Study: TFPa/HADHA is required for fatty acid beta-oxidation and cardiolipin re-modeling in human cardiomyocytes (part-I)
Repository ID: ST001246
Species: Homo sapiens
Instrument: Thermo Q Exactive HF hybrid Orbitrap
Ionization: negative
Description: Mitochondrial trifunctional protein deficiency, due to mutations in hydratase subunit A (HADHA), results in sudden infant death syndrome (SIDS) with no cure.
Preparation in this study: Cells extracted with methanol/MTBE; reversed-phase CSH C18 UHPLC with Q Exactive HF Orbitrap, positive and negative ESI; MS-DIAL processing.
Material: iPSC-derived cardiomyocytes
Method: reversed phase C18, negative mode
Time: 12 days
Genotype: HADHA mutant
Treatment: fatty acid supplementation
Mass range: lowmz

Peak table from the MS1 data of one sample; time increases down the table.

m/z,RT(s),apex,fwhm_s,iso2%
818.532,341,1.8e5,5,-
935.596,341,1.8e5,3,-
571.498,342,9.9e5,3,37
187.636,342,9.3e5,4,-
852.613,342,5.7e5,4,-
187.642,342,4.9e5,4,-
574.498,342,4.6e5,4,42
187.887,342,4.3e5,4,-
832.549,342,4.1e5,5,-
698.504,342,3.8e5,3,-
535.520,342,3.0e5,3,-
894.624,342,2.7e5,3,-
187.892,342,2.5e5,4,-
813.542,342,2.4e5,4,-
538.520,342,1.6e5,4,-
838.599,342,1.5e5,5,-
341.127,342,1.2e5,4,-
148.886,342,1.2e5,3,-
856.608,343,1.1e6,5,-
601.517,343,7.7e5,3,-
764.583,343,5.9e5,4,-
325.184,343,2.8e5,6,-
832.608,343,2.6e5,4,-
622.542,343,2.3e5,5,-
780.564,343,2.2e5,6,-
868.608,343,2.1e5,7,-
116.920,343,1.8e5,4,-
304.243,343,1.7e5,4,-
649.506,343,1.5e5,5,-
212.130,344,7.9e5,11,-
211.229,344,1.4e5,7,-
828.614,344,2.7e5,5,-
211.227,344,2.3e5,4,-
212.927,344,2.2e5,3,-
814.599,345,1.2e5,3,-
194.140,345,2.2e5,5,-
194.146,345,1.3e5,4,-
194.391,345,1.2e5,4,-
212.133,346,6.7e5,3,-
876.486,346,2.9e5,3,-
566.516,346,2.6e5,4,-
212.020,346,6.8e5,6,-
130.040,346,3.1e5,21,-
858.565,346,2.3e5,4,-
552.500,346,2.3e5,3,-
212.056,346,2.2e5,8,-
844.547,346,1.2e5,3,-
127.000,347,6.7e5,19,-
882.624,347,5.5e5,4,21
132.019,347,4.5e5,52,-
159.067,347,1.7e5,8,-
145.051,348,1.4e5,3,-
635.538,348,1.4e5,4,-
112.984,348,1.3e5,5,-
107.024,349,1.8e5,5,-
854.630,349,3.2e5,4,-
149.131,349,2.6e5,4,-
782.533,349,2.1e5,3,-
538.521,349,1.7e5,3,-
149.135,349,1.5e5,3,-
136.891,350,4.5e5,11,-
800.455,350,3.7e5,3,-
830.629,350,3.2e5,4,-
601.517,350,3.1e5,4,-
152.635,350,2.7e5,4,-
574.498,350,2.5e5,5,-
211.228,350,2.2e5,5,-
135.894,350,2.2e5,4,-
175.132,350,2.0e5,5,-
651.533,350,1.7e5,4,-
708.510,350,1.5e5,3,-
698.505,350,1.5e5,5,-
152.639,350,1.5e5,4,-
771.566,350,1.4e5,5,-
156.056,350,1.2e5,5,-
880.645,350,1.2e5,2,-
175.137,350,1.2e5,4,-
152.886,350,1.2e5,3,-
159.975,350,6.8e5,25,-
624.558,350,2.1e5,2,-
212.927,350,2.1e5,6,-
211.226,350,1.7e5,4,-
158.938,351,1.6e5,4,-
780.582,351,1.3e5,2,-
730.540,351,1.4e5,3,-
212.017,352,8.4e5,9,-
135.035,352,1.5e5,4,-
623.490,352,1.7e5,4,-
215.897,352,1.5e5,10,-
818.532,352,1.4e5,5,-
115.919,353,1.0e6,25,-
850.471,353,8.6e5,3,21
187.636,353,6.0e5,4,-
212.128,353,5.8e5,4,-
101.932,353,5.7e5,28,-
367.244,353,4.4e5,6,-
770.562,353,4.3e5,6,-
394.263,353,3.7e5,7,-
269.088,353,3.6e5,76,-
187.642,353,3.2e5,4,-
325.184,353,3.1e5,7,-
139.006,353,3.0e5,12,-
187.887,353,2.7e5,4,-
311.169,353,2.0e5,2,-
118.003,353,1.9e5,34,-
843.596,353,1.8e5,5,-
135.894,353,1.6e5,2,-
750.909,353,1.5e5,3,-
187.892,353,1.4e5,4,-
738.545,353,1.2e5,4,-
882.624,353,9.8e5,4,15
832.550,353,3.9e5,3,-
156.980,353,3.5e5,10,-
813.542,353,2.7e5,2,-
102.931,353,2.0e5,7,-
369.241,353,1.7e5,4,-
473.283,353,1.5e5,6,-
212.100,353,1.4e5,9,-
675.521,354,2.5e5,4,-
676.526,354,1.8e5,5,-
339.200,354,1.5e5,5,-
814.559,354,1.4e5,4,-
661.506,355,2.0e5,5,-
826.471,355,1.6e5,4,-
870.624,355,6.4e5,4,15
703.548,355,4.4e5,4,-
856.609,355,3.0e5,4,-
241.217,355,1.7e5,21,-
635.490,355,1.5e5,5,-
155.070,355,1.4e5,7,-
236.971,355,1.4e5,5,-
609.558,356,6.9e5,3,-
595.543,356,5.9e5,4,-
803.630,356,5.3e5,4,19
843.661,356,4.4e5,4,17
838.561,356,3.4e5,5,-
649.505,356,2.8e5,8,-
841.580,356,2.1e5,5,-
922.655,356,2.1e5,4,-
829.645,356,1.6e5,4,-
297.243,356,1.4e5,5,-
790.553,356,1.4e5,2,-
808.549,356,1.3e5,3,-
709.521,356,1.2e5,2,-
585.513,356,1.2e5,3,-
303.233,356,1.2e5,4,-
128.034,356,1.2e5,6,-
802.577,356,1.0e6,4,19
888.596,356,1.8e5,4,-
114.935,357,1.9e5,16,-
215.897,357,1.5e5,11,-
212.129,358,7.5e5,5,-
133.040,358,1.2e5,4,-
902.612,359,1.6e5,4,-
725.537,359,1.5e5,3,-
116.024,359,2.1e5,18,-
779.580,359,2.0e5,3,-
171.102,359,1.4e5,17,-
304.244,359,1.4e5,6,-
823.582,359,1.2e5,3,-
114.935,359,2.1e5,5,-
764.561,360,6.9e5,4,16
855.664,360,4.8e5,4,-
854.629,360,2.2e5,4,-
269.249,360,2.0e5,17,-
122.035,360,1.9e5,8,-
434.339,360,1.8e5,8,-
156.056,360,1.7e5,8,-
914.612,360,1.6e5,7,-
112.984,360,1.4e5,7,-
507.375,360,3.2e5,41,-
849.635,360,3.0e5,6,-
383.175,360,2.2e5,12,-
136.891,360,1.8e5,5,-
862.559,360,1.7e5,4,-
563.399,360,1.3e5,6,-
465.327,360,1.2e5,6,-
359.154,361,2.8e5,23,-
256.083,361,1.3e5,11,-
894.497,361,3.2e5,4,-
599.490,361,2.9e5,4,-
619.462,361,2.5e5,11,-
592.532,361,1.2e5,3,-
595.543,362,7.7e5,4,-
198.643,362,3.8e5,5,-
577.415,362,3.0e5,7,-
876.575,362,2.6e5,6,-
198.649,362,2.1e5,5,-
198.894,362,2.1e5,5,-
215.900,362,1.3e5,10,-
611.565,362,1.2e5,3,-
606.547,362,2.3e5,4,-
612.532,362,1.6e5,2,-
835.618,362,1.4e5,5,-
239.095,362,1.4e5,3,-
208.350,362,1.4e5,6,-
672.416,362,1.2e5,3,-
211.656,362,1.1e5,5,-
212.017,363,8.4e5,5,-
212.097,363,1.4e5,24,-
